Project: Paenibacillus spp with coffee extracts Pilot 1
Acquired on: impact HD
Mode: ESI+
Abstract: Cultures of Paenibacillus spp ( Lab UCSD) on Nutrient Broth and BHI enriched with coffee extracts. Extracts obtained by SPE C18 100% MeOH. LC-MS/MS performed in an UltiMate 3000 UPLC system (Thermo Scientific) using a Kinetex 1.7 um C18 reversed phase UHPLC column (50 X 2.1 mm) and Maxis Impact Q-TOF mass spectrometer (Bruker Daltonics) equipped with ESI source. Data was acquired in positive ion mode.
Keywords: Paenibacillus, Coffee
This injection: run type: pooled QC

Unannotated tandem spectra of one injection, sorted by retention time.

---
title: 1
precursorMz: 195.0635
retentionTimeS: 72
mz_values: [83.0190, 109.0035, 110.0350, 123.0087, 138.0346, 139.0376, 150.9390, 154.0448, 195.0635]
intensity_values: [82, 43, 248, 164, 999, 93, 69, 69, 251]

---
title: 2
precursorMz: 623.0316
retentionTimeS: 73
mz_values: [269.9195, 287.9333, 289.9286, 290.9120, 329.9470, 331.9418, 351.9493, 353.9433, 373.9547, 393.9621, 395.9588, 413.9693, 415.9655, 455.9815, 457.9782, 475.9886, 477.9841, 540.0037, 541.0065, 558.0147, 623.0319]
intensity_values: [44, 43, 63, 39, 37, 111, 76, 42, 37, 207, 43, 130, 121, 185, 67, 213, 366, 923, 101, 331, 999]

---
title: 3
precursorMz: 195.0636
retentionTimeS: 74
mz_values: [83.0195, 98.0215, 109.0036, 110.0353, 123.0086, 132.9256, 138.0347, 139.0375, 150.9402, 154.0440, 195.0632]
intensity_values: [65, 42, 44, 258, 159, 54, 999, 87, 52, 74, 260]

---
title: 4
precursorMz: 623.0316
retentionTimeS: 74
mz_values: [287.9321, 289.9288, 290.9130, 329.9456, 331.9419, 333.9379, 351.9492, 353.9456, 373.9552, 393.9620, 395.9582, 413.9689, 415.9649, 455.9821, 457.9768, 475.9895, 477.9848, 478.9857, 540.0037, 541.0063, 558.0150, 623.0314]
intensity_values: [43, 65, 40, 38, 114, 40, 79, 44, 45, 198, 40, 134, 130, 166, 60, 211, 357, 42, 912, 101, 302, 999]

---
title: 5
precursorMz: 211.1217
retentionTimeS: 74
mz_values: [70.0210, 71.9994, 86.0559, 98.0220, 112.9180, 114.0563, 130.9300, 137.0402, 138.0959, 139.0995, 148.9417, 150.9393, 153.0364, 154.0444, 155.0496, 155.1253, 166.0951, 183.1232, 186.0305, 194.0920, 209.1043, 211.1218]
intensity_values: [693, 119, 202, 414, 51, 373, 49, 66, 999, 97, 65, 112, 246, 926, 137, 81, 59, 264, 64, 63, 69, 492]

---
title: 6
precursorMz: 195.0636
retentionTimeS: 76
mz_values: [83.0190, 110.0355, 123.0092, 138.0346, 139.0372, 150.9389, 154.0440, 195.0631]
intensity_values: [90, 263, 130, 999, 80, 56, 66, 275]

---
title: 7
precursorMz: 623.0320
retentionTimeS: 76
mz_values: [287.9320, 289.9275, 290.9123, 291.9243, 329.9458, 331.9415, 333.9372, 351.9487, 353.9437, 393.9619, 395.9574, 413.9694, 415.9650, 455.9818, 457.9780, 475.9889, 477.9843, 478.9838, 540.0033, 541.0054, 558.0145, 623.0311]
intensity_values: [38, 66, 39, 39, 38, 112, 39, 82, 40, 215, 42, 132, 138, 171, 62, 215, 365, 37, 906, 111, 299, 999]

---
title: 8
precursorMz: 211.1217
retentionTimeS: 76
mz_values: [70.0215, 71.0253, 72.0014, 86.0570, 98.0220, 111.9889, 114.0551, 127.0524, 132.9259, 137.0436, 138.0963, 139.0982, 150.9387, 153.0360, 154.0446, 155.0507, 155.1260, 166.0948, 183.1237, 186.0297, 209.1041, 211.1211]
intensity_values: [678, 54, 66, 199, 664, 67, 303, 141, 81, 49, 892, 53, 120, 173, 999, 102, 168, 104, 346, 186, 48, 656]

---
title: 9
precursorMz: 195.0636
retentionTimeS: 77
mz_values: [70.0212, 83.0189, 110.0352, 123.0089, 132.9264, 138.0347, 139.0370, 150.9397, 154.0446, 195.0632]
intensity_values: [49, 67, 271, 182, 48, 999, 75, 60, 59, 252]

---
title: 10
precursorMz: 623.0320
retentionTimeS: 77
mz_values: [125.9577, 269.9197, 289.9285, 290.9115, 331.9419, 351.9494, 353.9438, 393.9613, 395.9580, 413.9698, 415.9644, 455.9813, 457.9781, 475.9880, 477.9842, 478.9852, 540.0036, 541.0068, 558.0155, 623.0314]
intensity_values: [43, 42, 65, 41, 111, 86, 45, 209, 42, 125, 142, 161, 63, 209, 355, 38, 911, 100, 305, 999]

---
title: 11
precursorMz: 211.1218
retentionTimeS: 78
mz_values: [70.0211, 72.0002, 86.0562, 98.0223, 114.0562, 127.0530, 132.9268, 137.0382, 138.0959, 139.0988, 150.9384, 153.0353, 154.0450, 155.0495, 155.1261, 166.0954, 167.1281, 183.1223, 186.0303, 194.0910, 202.0266, 211.1217]
intensity_values: [584, 88, 205, 272, 397, 118, 54, 62, 805, 120, 58, 187, 999, 90, 105, 76, 66, 319, 111, 48, 69, 603]

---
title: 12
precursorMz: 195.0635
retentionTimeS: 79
mz_values: [83.0194, 109.0031, 110.0354, 123.0091, 132.9257, 138.0346, 139.0384, 150.9388, 154.0442, 195.0626]
intensity_values: [92, 41, 259, 170, 48, 999, 69, 51, 52, 257]

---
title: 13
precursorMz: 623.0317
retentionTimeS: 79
mz_values: [269.9193, 287.9316, 289.9279, 290.9122, 331.9415, 351.9482, 353.9450, 373.9552, 393.9617, 395.9586, 413.9692, 415.9649, 455.9823, 457.9774, 475.9887, 477.9846, 478.9837, 540.0036, 541.0046, 558.0145, 623.0316]
intensity_values: [39, 39, 65, 42, 116, 86, 48, 39, 220, 42, 140, 133, 174, 65, 202, 336, 41, 918, 100, 309, 999]

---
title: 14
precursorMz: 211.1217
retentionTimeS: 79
mz_values: [70.0211, 72.0021, 86.0546, 98.0219, 110.0319, 114.0564, 126.0450, 127.0531, 130.9302, 132.9257, 137.0368, 138.0964, 139.0987, 148.9438, 150.9386, 153.0365, 154.0443, 155.0477, 155.1254, 183.1237, 186.0288, 211.1225]
intensity_values: [616, 87, 139, 453, 85, 364, 70, 119, 83, 73, 76, 999, 145, 205, 107, 172, 987, 91, 123, 337, 106, 751]

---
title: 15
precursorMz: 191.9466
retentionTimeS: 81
mz_values: [83.0199, 98.9374, 110.0353, 123.0092, 138.0346]
intensity_values: [52, 44, 230, 151, 999]

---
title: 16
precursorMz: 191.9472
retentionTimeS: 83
mz_values: [83.0192, 98.9368, 110.0353, 123.0084, 138.0345]
intensity_values: [106, 45, 270, 140, 999]

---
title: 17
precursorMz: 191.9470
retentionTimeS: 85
mz_values: [83.0190, 98.9361, 109.0026, 110.0356, 123.0085, 138.0346]
intensity_values: [52, 68, 49, 289, 187, 999]

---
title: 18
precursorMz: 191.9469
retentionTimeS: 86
mz_values: [83.0189, 98.9386, 109.0029, 110.0351, 123.0089, 138.0346]
intensity_values: [89, 53, 46, 218, 195, 999]

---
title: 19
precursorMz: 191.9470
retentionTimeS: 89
mz_values: [69.0001, 83.0198, 98.9371, 109.0029, 110.0350, 123.0089, 138.0345, 150.9372]
intensity_values: [40, 76, 53, 70, 330, 166, 999, 42]

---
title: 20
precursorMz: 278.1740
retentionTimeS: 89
mz_values: [91.0136, 98.9372, 105.0338, 116.9510, 117.0346, 129.0358, 134.9639, 141.0392, 150.9382, 152.9778, 155.0588, 178.0511, 179.0578, 191.0601, 194.9908, 195.0614, 203.0613, 204.0685, 205.0760, 218.0870, 233.1116, 278.1742]
intensity_values: [79, 999, 154, 569, 214, 70, 354, 69, 87, 249, 72, 88, 131, 222, 153, 68, 70, 118, 171, 211, 167, 114]

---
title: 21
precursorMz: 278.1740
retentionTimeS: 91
mz_values: [91.0142, 98.9375, 105.0329, 116.9501, 117.0350, 134.9644, 148.9878, 150.9378, 152.9781, 155.0550, 179.0586, 191.0602, 192.0656, 193.0731, 194.9939, 195.0639, 203.0653, 204.0702, 205.0783, 218.0860, 233.1115, 278.1731]
intensity_values: [62, 999, 131, 511, 122, 355, 49, 48, 203, 80, 66, 178, 80, 50, 46, 80, 47, 85, 116, 112, 135, 58]

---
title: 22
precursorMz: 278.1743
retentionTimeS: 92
mz_values: [91.0152, 98.9376, 105.0332, 116.9511, 117.0351, 132.9273, 134.9647, 148.9939, 152.9776, 153.0406, 155.0553, 158.9659, 178.0498, 179.0596, 191.0612, 194.9938, 195.0639, 203.0623, 204.0682, 205.0773, 218.0862, 233.1145]
intensity_values: [111, 999, 147, 370, 140, 44, 263, 67, 274, 46, 99, 45, 73, 48, 209, 74, 74, 89, 68, 94, 140, 161]

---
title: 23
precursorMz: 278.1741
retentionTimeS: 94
mz_values: [91.0151, 98.9371, 105.0331, 116.9519, 117.0344, 134.9645, 148.9911, 152.9775, 155.0561, 176.9798, 178.0520, 191.0618, 192.0652, 193.0719, 194.9928, 203.0613, 204.0698, 205.0793, 218.0873, 233.1109, 235.0431, 278.1733]
intensity_values: [116, 999, 175, 671, 140, 507, 107, 219, 119, 83, 172, 281, 89, 73, 199, 79, 192, 155, 226, 229, 82, 139]

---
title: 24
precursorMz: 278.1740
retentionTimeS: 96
mz_values: [98.9369, 105.0331, 116.9508, 117.0342, 134.9644, 148.9928, 150.9386, 152.9773, 155.0566, 176.9801, 178.0529, 179.0587, 191.0605, 192.0661, 194.9934, 203.0623, 204.0672, 205.0787, 218.0866, 233.1116, 234.1120, 278.1742]
intensity_values: [999, 108, 612, 113, 397, 105, 41, 249, 96, 63, 68, 88, 202, 61, 97, 72, 49, 76, 126, 156, 47, 97]

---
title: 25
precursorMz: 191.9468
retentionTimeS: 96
mz_values: [83.0192, 98.9369, 109.0041, 110.0351, 123.0088, 138.0345]
intensity_values: [93, 48, 45, 323, 193, 999]

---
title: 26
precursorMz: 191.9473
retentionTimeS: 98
mz_values: [83.0194, 98.9372, 109.0037, 110.0348, 123.0086, 138.0347]
intensity_values: [91, 46, 49, 245, 156, 999]

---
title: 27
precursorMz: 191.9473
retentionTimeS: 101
mz_values: [83.0184, 110.0349, 123.0086, 138.0344]
intensity_values: [87, 299, 168, 999]

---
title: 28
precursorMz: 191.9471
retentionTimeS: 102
mz_values: [83.0194, 109.0033, 110.0356, 123.0083, 138.0344]
intensity_values: [107, 55, 280, 171, 999]

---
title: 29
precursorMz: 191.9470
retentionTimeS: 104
mz_values: [83.0190, 98.9377, 109.0030, 110.0357, 123.0085, 138.0349]
intensity_values: [87, 41, 54, 294, 187, 999]

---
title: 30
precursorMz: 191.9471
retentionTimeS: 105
mz_values: [83.0190, 109.0033, 110.0350, 123.0093, 138.0345]
intensity_values: [120, 58, 305, 167, 999]

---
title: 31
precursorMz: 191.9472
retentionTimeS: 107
mz_values: [83.0190, 110.0353, 123.0083, 138.0344]
intensity_values: [50, 251, 170, 999]

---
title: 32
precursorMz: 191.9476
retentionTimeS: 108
mz_values: [83.0197, 98.9365, 109.0040, 110.0355, 123.0087, 138.0348]
intensity_values: [103, 51, 59, 314, 205, 999]

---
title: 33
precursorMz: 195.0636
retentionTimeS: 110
mz_values: [83.0194, 110.0356, 123.0087, 138.0346, 139.0381, 150.9389, 154.0428, 195.0631]
intensity_values: [80, 281, 169, 999, 93, 63, 50, 267]

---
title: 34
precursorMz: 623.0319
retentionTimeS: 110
mz_values: [269.9192, 289.9282, 290.9118, 291.9242, 329.9467, 331.9421, 351.9490, 353.9441, 373.9537, 393.9622, 395.9584, 413.9687, 415.9654, 455.9814, 457.9777, 475.9882, 477.9846, 540.0037, 541.0051, 558.0145, 559.0182, 623.0312]
intensity_values: [42, 57, 42, 38, 42, 103, 76, 40, 39, 208, 39, 136, 126, 178, 63, 208, 345, 876, 107, 317, 37, 999]

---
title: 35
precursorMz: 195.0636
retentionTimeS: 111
mz_values: [70.0210, 83.0192, 109.0033, 110.0353, 123.0085, 132.9264, 138.0346, 139.0375, 150.9394, 154.0442, 195.0632]
intensity_values: [42, 79, 57, 262, 189, 42, 999, 88, 53, 72, 279]

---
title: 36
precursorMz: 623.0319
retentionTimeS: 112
mz_values: [269.9208, 287.9319, 289.9279, 290.9117, 329.9466, 331.9412, 351.9491, 353.9450, 373.9537, 393.9615, 395.9590, 413.9695, 415.9647, 455.9821, 457.9779, 475.9887, 477.9846, 478.9833, 540.0034, 541.0062, 558.0150, 623.0316]
intensity_values: [43, 41, 67, 38, 40, 121, 78, 38, 40, 221, 38, 139, 130, 183, 55, 213, 341, 41, 936, 109, 310, 999]

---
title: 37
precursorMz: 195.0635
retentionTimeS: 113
mz_values: [83.0191, 109.0040, 110.0352, 123.0089, 138.0347, 139.0372, 150.9398, 154.0445, 195.0632]
intensity_values: [71, 43, 283, 165, 999, 84, 59, 72, 275]

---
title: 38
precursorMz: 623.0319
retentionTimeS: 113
mz_values: [269.9191, 287.9317, 289.9277, 290.9129, 291.9237, 329.9455, 331.9409, 351.9475, 353.9447, 373.9535, 393.9622, 413.9684, 415.9639, 455.9818, 457.9781, 475.9876, 477.9844, 540.0033, 541.0049, 558.0152, 623.0315]
intensity_values: [38, 39, 67, 36, 37, 38, 109, 77, 38, 43, 211, 128, 118, 182, 54, 200, 347, 879, 98, 307, 999]

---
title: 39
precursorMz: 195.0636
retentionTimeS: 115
mz_values: [70.0212, 83.0193, 109.0031, 110.0351, 123.0089, 132.9262, 138.0347, 139.0381, 150.9393, 154.0436, 195.0634]
intensity_values: [44, 94, 57, 280, 178, 44, 999, 84, 54, 49, 255]

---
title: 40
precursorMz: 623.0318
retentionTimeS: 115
mz_values: [269.9205, 287.9330, 289.9276, 290.9135, 331.9422, 351.9489, 353.9448, 373.9553, 393.9620, 395.9574, 413.9696, 415.9655, 455.9819, 457.9784, 475.9883, 477.9848, 478.9838, 540.0036, 541.0060, 558.0155, 623.0317]
intensity_values: [40, 44, 64, 42, 113, 87, 45, 44, 219, 43, 131, 134, 190, 67, 216, 396, 39, 964, 100, 312, 999]

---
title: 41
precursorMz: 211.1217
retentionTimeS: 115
mz_values: [70.0218, 72.0017, 86.0557, 98.0216, 110.0251, 114.0554, 126.0443, 127.0524, 132.9230, 138.0960, 139.1001, 140.1116, 148.9427, 150.9411, 153.0359, 154.0442, 155.0499, 155.1255, 167.1264, 183.1238, 194.0942, 211.1211]
intensity_values: [689, 136, 181, 559, 89, 263, 73, 116, 85, 895, 141, 87, 76, 83, 157, 999, 125, 294, 129, 265, 86, 770]

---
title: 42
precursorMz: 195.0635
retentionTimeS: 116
mz_values: [83.0190, 109.0034, 110.0352, 123.0089, 132.9260, 138.0345, 139.0372, 150.9388, 154.0443, 195.0632]
intensity_values: [82, 49, 255, 169, 45, 999, 78, 61, 52, 240]

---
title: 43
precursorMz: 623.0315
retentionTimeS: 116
mz_values: [269.9202, 287.9307, 289.9278, 290.9115, 291.9239, 331.9411, 351.9497, 353.9438, 373.9551, 393.9615, 413.9689, 415.9646, 455.9811, 457.9774, 475.9887, 477.9839, 478.9825, 540.0034, 541.0053, 558.0150, 623.0311]
intensity_values: [37, 39, 70, 40, 44, 109, 75, 44, 38, 210, 143, 127, 184, 60, 210, 356, 42, 888, 108, 303, 999]

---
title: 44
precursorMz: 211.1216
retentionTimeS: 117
mz_values: [70.0209, 72.0012, 84.0408, 86.0553, 98.0217, 110.0241, 114.0560, 127.0527, 132.9273, 134.0283, 137.0392, 138.0957, 148.9440, 153.0367, 154.0445, 155.1254, 166.0976, 183.1233, 186.0268, 194.0938, 209.1057, 211.1215]
intensity_values: [751, 108, 58, 151, 485, 73, 314, 122, 122, 75, 111, 944, 79, 242, 999, 275, 55, 347, 55, 92, 57, 781]

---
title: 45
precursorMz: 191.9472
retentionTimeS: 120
mz_values: [83.0189, 98.9375, 109.0035, 110.0350, 123.0086, 138.0345]
intensity_values: [80, 46, 47, 312, 192, 999]

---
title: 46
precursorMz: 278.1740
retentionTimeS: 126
mz_values: [91.0143, 98.9373, 105.0325, 116.9509, 117.0353, 129.0377, 134.9644, 152.9774, 155.0553, 176.9808, 178.0515, 179.0593, 191.0623, 192.0645, 193.0762, 194.9945, 203.0616, 205.0785, 218.0878, 233.1122]
intensity_values: [45, 999, 127, 263, 75, 45, 234, 141, 99, 60, 42, 62, 131, 72, 76, 84, 74, 97, 133, 123]

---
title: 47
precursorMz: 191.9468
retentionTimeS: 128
mz_values: [83.0196, 98.9373, 109.0030, 110.0354, 123.0082, 138.0345]
intensity_values: [86, 51, 42, 332, 187, 999]

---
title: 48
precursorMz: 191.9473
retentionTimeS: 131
mz_values: [83.0184, 98.9372, 109.0037, 110.0353, 123.0087, 138.0347]
intensity_values: [60, 63, 48, 283, 155, 999]

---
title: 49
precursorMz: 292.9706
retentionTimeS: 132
mz_values: [98.9374, 115.9914, 116.9520, 134.9637, 137.0350, 150.9375, 152.9774, 168.0520, 200.0490, 209.9606, 211.1186, 226.0293, 236.0522, 240.0456, 249.0623, 268.0434, 268.0817]
intensity_values: [784, 151, 495, 296, 122, 368, 273, 168, 140, 178, 138, 188, 999, 201, 110, 536, 123]

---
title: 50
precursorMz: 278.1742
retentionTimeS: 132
mz_values: [91.0149, 98.9374, 105.0338, 116.9510, 117.0347, 129.0377, 134.9650, 138.0349, 150.9386, 152.9784, 155.0550, 176.9838, 178.0513, 179.0599, 191.0611, 192.0686, 194.9936, 195.0640, 203.0605, 205.0772, 218.0873, 233.1123]
intensity_values: [147, 999, 243, 488, 177, 91, 330, 72, 72, 198, 155, 78, 83, 83, 249, 96, 150, 97, 71, 151, 214, 272]

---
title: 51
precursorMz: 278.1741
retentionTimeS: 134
mz_values: [91.0148, 98.9374, 105.0325, 116.9509, 117.0348, 134.9648, 148.9897, 152.9791, 155.0577, 158.9678, 176.9805, 179.0600, 191.0603, 192.0672, 194.9922, 203.0610, 204.0673, 205.0767, 218.0865, 233.1131, 276.1422, 278.1712]
intensity_values: [115, 999, 175, 463, 151, 239, 78, 77, 87, 71, 68, 82, 201, 151, 105, 96, 112, 154, 123, 144, 79, 87]

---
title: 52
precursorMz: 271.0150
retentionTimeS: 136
mz_values: [64.9941, 92.0103, 98.9370, 108.0078, 109.0099, 110.0231, 115.9929, 138.0336, 155.9822, 156.9874, 211.1220]
intensity_values: [64, 597, 66, 999, 83, 107, 171, 40, 737, 41, 153]

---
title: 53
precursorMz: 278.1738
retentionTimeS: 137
mz_values: [91.0140, 98.9377, 105.0320, 115.0192, 116.9507, 117.0344, 134.9642, 150.9393, 152.9779, 155.0555, 178.0515, 179.0583, 191.0601, 192.0672, 194.9942, 195.0645, 203.0626, 205.0763, 218.0877, 233.1121, 248.1106, 276.1435]
intensity_values: [187, 999, 202, 102, 720, 238, 295, 104, 275, 102, 117, 158, 300, 112, 138, 127, 121, 201, 229, 329, 115, 116]

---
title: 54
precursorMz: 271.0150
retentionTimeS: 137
mz_values: [64.9942, 92.0103, 108.0081, 109.0110, 110.0236, 115.9929, 155.9819]
intensity_values: [63, 524, 999, 57, 95, 95, 607]

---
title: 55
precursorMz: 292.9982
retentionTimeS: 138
mz_values: [98.9377, 116.9513, 132.9245, 134.9642, 137.0389, 150.9386, 152.9768, 168.0530, 180.0551, 191.9462, 195.0631, 200.0456, 211.1216, 236.0505, 240.0453, 268.0433, 268.0764, 289.0480]
intensity_values: [740, 460, 177, 226, 189, 362, 212, 267, 182, 127, 156, 191, 126, 999, 86, 649, 258, 88]

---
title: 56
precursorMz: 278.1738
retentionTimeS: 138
mz_values: [91.0151, 98.9373, 105.0332, 116.9515, 117.0348, 129.0367, 134.9644, 152.9763, 155.0562, 158.9693, 178.0500, 179.0615, 191.0614, 192.0649, 193.0741, 203.0629, 204.0708, 205.0766, 218.0870, 233.1094, 276.1419, 278.1718]
intensity_values: [120, 999, 195, 354, 111, 131, 291, 231, 165, 68, 95, 63, 356, 72, 71, 85, 92, 193, 161, 171, 88, 71]

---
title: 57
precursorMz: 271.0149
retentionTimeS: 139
mz_values: [64.9937, 92.0101, 108.0080, 109.0112, 110.0242, 115.9928, 155.9822, 156.9849]
intensity_values: [57, 531, 999, 56, 97, 125, 562, 43]

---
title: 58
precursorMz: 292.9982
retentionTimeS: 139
mz_values: [93.0174, 98.9380, 108.0092, 116.9507, 130.9703, 134.9650, 150.9430, 152.9755, 155.0502, 166.9954, 168.0519, 168.9507, 189.9690, 195.0630, 200.0428, 208.0148, 209.9587, 236.0511, 252.9533, 268.0416, 268.0793, 289.9974]
intensity_values: [86, 500, 120, 237, 101, 186, 150, 135, 94, 86, 220, 150, 105, 321, 93, 77, 128, 999, 79, 637, 157, 130]

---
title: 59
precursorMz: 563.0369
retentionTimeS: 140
mz_values: [155.9821, 271.0134, 292.9986, 294.0006, 294.9945, 311.0107, 344.9899, 363.0007]
intensity_values: [78, 48, 999, 135, 91, 111, 41, 122]

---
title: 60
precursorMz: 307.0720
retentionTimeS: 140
mz_values: [92.0098, 92.9937, 95.0206, 96.0298, 98.9372, 108.0082, 116.9517, 120.0099, 123.0449, 124.0532, 125.0567, 134.9645, 136.0068, 138.0230, 148.0191, 183.9814, 186.0068, 204.0205, 213.0901, 241.0889, 287.0197, 307.0710]
intensity_values: [79, 104, 87, 227, 181, 150, 119, 425, 579, 999, 92, 106, 287, 83, 145, 285, 200, 685, 220, 561, 72, 481]
